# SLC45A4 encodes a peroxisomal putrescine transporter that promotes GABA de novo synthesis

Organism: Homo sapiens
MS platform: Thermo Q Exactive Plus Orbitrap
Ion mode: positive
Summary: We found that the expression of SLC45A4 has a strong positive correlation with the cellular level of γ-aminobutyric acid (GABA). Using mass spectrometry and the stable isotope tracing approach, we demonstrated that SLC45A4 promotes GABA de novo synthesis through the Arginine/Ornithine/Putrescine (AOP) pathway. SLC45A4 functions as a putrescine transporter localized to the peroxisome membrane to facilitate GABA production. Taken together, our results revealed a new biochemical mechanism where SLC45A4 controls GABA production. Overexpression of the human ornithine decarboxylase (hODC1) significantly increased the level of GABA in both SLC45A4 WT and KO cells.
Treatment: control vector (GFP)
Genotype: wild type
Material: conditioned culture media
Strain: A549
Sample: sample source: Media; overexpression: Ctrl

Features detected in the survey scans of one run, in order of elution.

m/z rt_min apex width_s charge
197.128 13.11 4.2e4 3 -
200.989 13.12 5.9e4 24 -
173.129 13.12 5.1e4 182 -
117.030 13.12 4.3e4 38 -
128.107 13.12 3.9e4 22 -
201.037 13.12 4.6e4 13 -
116.046 13.13 1.5e5 107 -
89.054 13.14 8.6e4 352 -
117.066 13.15 4.9e4 91 -
158.081 13.15 3.8e4 7 -
89.048 13.16 4.2e4 39 -
166.098 13.16 4.4e4 13 -
183.077 13.16 3.9e4 3 -
200.237 13.17 4.3e4 33 -
179.118 13.17 3.9e4 12 -
158.067 13.18 4.3e4 36 -
207.123 13.18 4.1e4 6 -
157.083 13.18 3.8e4 5 -
209.078 13.18 3.8e4 15 -
244.227 13.19 4.4e4 62 -
206.102 13.19 4.2e4 13 -
309.217 13.19 3.9e4 3 -
184.118 13.20 4.1e4 28 -
162.076 13.20 1.3e5 64 -
180.087 13.20 4.3e4 11 -
126.066 13.21 4.8e4 178 -
145.061 13.21 3.9e4 14 -
274.274 13.22 4.4e4 25 -
204.123 13.22 4.3e4 36 -
131.082 13.23 4.6e4 62 -
135.102 13.25 3.8e4 10 -
205.033 13.26 3.8e4 8 -
249.073 13.26 7.3e4 81 -
114.067 13.26 4.8e4 173 -
117.030 13.27 4.2e4 8 -
106.050 13.27 4.1e4 3 -
257.933 13.28 1.0e5 17 -
115.095 13.28 4.0e4 3 -
148.060 13.28 6.4e4 55 -
262.888 13.28 4.4e4 10 -
268.176 13.28 4.2e4 32 -
132.066 13.29 5.1e4 73 -
183.076 13.29 3.9e4 5 -
370.244 13.31 4.8e4 13 -
146.092 13.31 4.4e4 57 -
252.189 13.31 3.8e4 6 -
302.196 13.31 4.2e4 11 -
126.055 13.32 4.1e4 11 -
142.939 13.34 1.1e5 29 -
200.237 13.34 4.1e4 6 -
399.249 13.35 5.8e4 112 -
198.062 13.35 4.1e4 14 -
158.097 13.35 4.0e4 15 -
153.091 13.35 4.0e4 47 -
262.165 13.35 3.9e4 8 -
272.258 13.36 4.3e4 10 -
142.086 13.37 4.4e4 105 -
169.086 13.38 4.4e4 18 -
228.123 13.39 4.3e4 16 -
222.149 13.39 4.0e4 33 -
184.097 13.39 4.0e4 10 -
247.227 13.40 5.2e4 156 -
182.082 13.40 3.9e4 9 -
150.076 13.40 4.4e4 42 -
211.096 13.40 4.3e4 7 -
164.921 13.40 4.2e4 15 -
144.066 13.40 3.9e4 8 -
256.154 13.41 4.9e4 160 -
564.359 13.42 4.8e4 32 -
302.196 13.42 3.9e4 8 -
241.031 13.43 4.0e4 36 -
178.072 13.43 3.9e4 2 -
158.056 13.43 5.2e4 65 -
151.087 13.44 3.9e4 9 -
302.269 13.44 4.1e4 19 -
167.049 13.45 3.9e4 4 -
158.067 13.46 3.8e4 16 -
113.054 13.46 4.8e4 44 -
178.986 13.46 4.3e4 9 -
195.114 13.47 9.0e4 156 -
230.248 13.47 5.6e4 516 -
106.050 13.47 4.2e4 21 -
207.086 13.47 3.8e4 17 -
84.045 13.48 4.5e4 31 -
228.123 13.49 4.0e4 35 -
128.107 13.49 4.2e4 7 -
138.114 13.50 4.0e4 6 -
372.259 13.52 4.3e4 14 -
147.065 13.52 3.9e4 11 -
226.034 13.54 8.0e4 145 -
278.211 13.54 5.1e4 142 -
200.968 13.54 4.0e4 4 -
300.892 13.55 3.9e4 8 -
214.984 13.56 5.0e4 127 -
227.175 13.56 4.3e4 38 -
262.907 13.57 6.1e4 92 -
208.935 13.57 5.5e4 146 -
180.087 13.57 3.8e4 10 -
266.160 13.57 4.6e4 49 -
206.129 13.57 4.4e4 212 -
